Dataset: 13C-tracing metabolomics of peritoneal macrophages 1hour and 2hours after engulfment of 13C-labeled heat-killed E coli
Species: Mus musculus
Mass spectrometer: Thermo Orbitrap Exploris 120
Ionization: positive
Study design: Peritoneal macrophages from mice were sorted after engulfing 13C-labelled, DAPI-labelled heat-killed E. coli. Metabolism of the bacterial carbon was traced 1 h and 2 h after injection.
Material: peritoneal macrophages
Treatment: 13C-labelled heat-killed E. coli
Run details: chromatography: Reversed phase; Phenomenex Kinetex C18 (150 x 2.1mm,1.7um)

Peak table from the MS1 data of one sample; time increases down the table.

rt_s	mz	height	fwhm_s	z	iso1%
207	690.508	6.0e4	13	-	-
207	684.203	2.7e5	16	-	-
207	541.423	5.4e4	14	-	-
207	776.233	7.5e4	3	1	51
208	451.415	2.9e5	11	1	31
208	656.531	5.6e4	2	-	-
208	175.098	1.5e5	2	-	-
208	188.093	1.1e5	3	-	-
208	164.118	8.9e4	15	-	-
208	210.171	6.8e4	24	-	-
208	494.457	6.3e4	25	-	-
208	786.505	6.6e4	17	-	-
209	123.079	5.3e5	5	-	-
209	193.145	8.7e4	14	-	-
209	231.135	6.7e4	4	-	-
209	87.092	1.1e6	2	-	-
209	112.087	8.9e5	2	-	-
209	111.092	8.8e5	2	-	-
209	101.071	8.4e5	5	-	-
209	122.071	5.4e5	5	-	-
209	136.087	3.9e5	5	-	-
209	99.092	3.8e5	2	-	-
209	140.118	3.0e5	2	-	-
209	129.066	2.2e5	5	-	-
209	107.061	2.1e5	3	-	-
209	119.082	6.8e4	5	-	-
209	135.079	5.8e4	5	-	-
209	147.067	5.4e4	4	-	-
209	748.527	1.3e5	19	-	-
209	765.527	1.1e5	10	-	-
209	559.434	8.6e4	36	-	-
209	612.505	6.6e4	2	-	-
210	471.381	2.0e5	21	-	-
210	527.407	8.7e4	11	1	40
210	381.352	5.5e4	5	-	-
210	505.424	1.0e5	6	1	31
210	427.355	5.5e4	15	-	-
211	561.450	7.6e4	20	-	-
211	547.434	8.4e4	17	-	-
211	483.381	8.0e4	19	-	-
